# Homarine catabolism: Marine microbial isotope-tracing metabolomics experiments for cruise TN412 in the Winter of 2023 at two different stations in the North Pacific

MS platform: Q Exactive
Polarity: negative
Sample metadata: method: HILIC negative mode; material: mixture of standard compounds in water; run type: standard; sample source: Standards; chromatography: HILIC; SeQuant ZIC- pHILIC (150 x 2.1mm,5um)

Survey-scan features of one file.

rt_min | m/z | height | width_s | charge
5.16 | 337.906 | 4.4e4 | 9 | -
5.20 | 300.979 | 7.5e4 | 11 | -
5.21 | 77.968 | 4.2e4 | 6 | -
5.24 | 114.935 | 5.5e4 | 35 | -
5.24 | 325.184 | 4.3e4 | 10 | -
5.24 | 221.154 | 4.3e4 | 20 | -
5.26 | 66.008 | 3.1e5 | 8 | -
5.26 | 94.040 | 6.7e4 | 8 | -
5.26 | 100.970 | 5.6e4 | 17 | -
5.26 | 140.046 | 5.6e4 | 6 | -
5.26 | 152.046 | 5.3e4 | 5 | -
5.26 | 203.093 | 3.8e4 | 12 | -
5.27 | 316.739 | 1.5e5 | 13 | -
5.27 | 126.829 | 9.1e4 | 9 | -
5.27 | 211.912 | 8.2e4 | 13 | -
5.27 | 119.024 | 7.2e4 | 5 | -
5.27 | 87.008 | 5.7e4 | 6 | -
5.27 | 292.140 | 5.3e4 | 18 | -
5.27 | 212.235 | 5.2e4 | 5 | -
5.27 | 443.644 | 4.8e4 | 5 | -
5.27 | 110.024 | 4.1e4 | 11 | -
5.29 | 293.176 | 6.1e4 | 95 | -
5.29 | 97.003 | 4.1e4 | 7 | -
5.29 | 294.904 | 3.6e4 | 4 | -
5.30 | 318.737 | 5.1e4 | 12 | -
5.32 | 380.714 | 2.4e5 | 8 | -
5.32 | 123.938 | 3.8e4 | 6 | -
5.33 | 74.032 | 2.1e5 | 27 | -
5.33 | 276.799 | 1.4e5 | 6 | -
5.33 | 61.998 | 1.1e5 | 188 | -
5.33 | 226.830 | 9.1e4 | 12 | -
5.33 | 61.027 | 9.1e4 | 21 | -
5.33 | 61.036 | 8.4e4 | 30 | -
5.33 | 188.093 | 6.9e4 | 8 | -
5.33 | 61.004 | 6.8e4 | 9 | -
5.33 | 211.882 | 6.5e4 | 12 | -
5.33 | 199.073 | 4.5e4 | 8 | -
5.33 | 112.998 | 4.0e4 | 6 | -
5.33 | 196.062 | 3.9e4 | 7 | -
5.35 | 188.905 | 4.0e5 | 11 | -
5.35 | 349.875 | 7.1e4 | 14 | -
5.36 | 109.941 | 4.8e4 | 25 | -
5.38 | 96.969 | 6.4e4 | 42 | -
5.39 | 151.039 | 4.8e4 | 6 | -
5.39 | 199.170 | 4.3e4 | 9 | -
5.41 | 135.043 | 1.2e5 | 18 | -
5.41 | 212.132 | 3.8e4 | 7 | -
5.42 | 110.035 | 3.1e5 | 14 | -
5.44 | 336.327 | 7.4e4 | 36 | -
5.44 | 90.970 | 5.1e4 | 22 | -
5.47 | 197.042 | 9.6e4 | 11 | -
5.47 | 146.024 | 4.2e4 | 9 | -
5.47 | 116.933 | 3.8e4 | 5 | -
5.49 | 146.965 | 1.1e5 | 13 | -
5.49 | 77.968 | 4.6e4 | 12 | -
5.49 | 473.283 | 3.9e4 | 8 | -
5.50 | 108.038 | 6.9e4 | 16 | -
5.50 | 117.019 | 4.6e4 | 14 | -
5.52 | 90.009 | 1.9e5 | 5 | -
5.52 | 179.057 | 5.8e4 | 30 | -
5.52 | 193.073 | 4.2e4 | 8 | -
5.56 | 142.040 | 6.4e4 | 41 | -
5.60 | 109.941 | 4.0e4 | 6 | -
5.60 | 137.054 | 3.8e4 | 6 | -
5.61 | 203.093 | 7.0e4 | 35 | -
5.64 | 76.987 | 2.9e5 | 5 | -
5.64 | 99.019 | 2.3e5 | 21 | -
5.64 | 93.008 | 2.1e5 | 36 | -
5.64 | 170.996 | 6.9e4 | 60 | -
5.64 | 72.992 | 6.4e4 | 19 | -
5.64 | 169.051 | 6.1e4 | 18 | -
5.64 | 146.046 | 4.9e4 | 19 | -
5.64 | 189.089 | 4.9e4 | 6 | -
5.64 | 97.003 | 4.5e4 | 5 | -
5.64 | 241.084 | 3.7e4 | 8 | -
5.66 | 242.105 | 4.1e4 | 6 | -
5.67 | 239.105 | 6.4e4 | 49 | -
5.67 | 191.057 | 5.9e4 | 33 | -
5.67 | 158.035 | 5.1e4 | 11 | -
5.67 | 131.043 | 4.8e4 | 7 | -
5.67 | 159.030 | 4.8e4 | 21 | -
5.67 | 334.896 | 4.8e4 | 15 | -
5.67 | 178.061 | 4.6e4 | 13 | -
5.70 | 256.236 | 1.3e5 | 59 | -
5.70 | 61.036 | 9.0e4 | 13 | -
5.70 | 143.035 | 5.3e4 | 23 | -
5.70 | 201.089 | 4.9e4 | 12 | -
5.73 | 211.073 | 5.7e4 | 20 | -
5.73 | 114.935 | 5.6e4 | 11 | -
5.75 | 198.078 | 1.8e5 | 24 | -
5.75 | 173.046 | 1.3e5 | 15 | -
5.75 | 76.003 | 9.4e4 | 27 | -
5.75 | 188.093 | 8.8e4 | 35 | -
5.75 | 228.089 | 7.7e4 | 18 | -
5.75 | 112.039 | 5.6e4 | 21 | -
5.75 | 199.170 | 4.6e4 | 23 | -
5.76 | 148.051 | 4.2e5 | 35 | -
5.76 | 110.035 | 4.0e5 | 9 | -
5.76 | 122.035 | 4.0e5 | 18 | -
5.76 | 124.051 | 3.8e5 | 18 | -
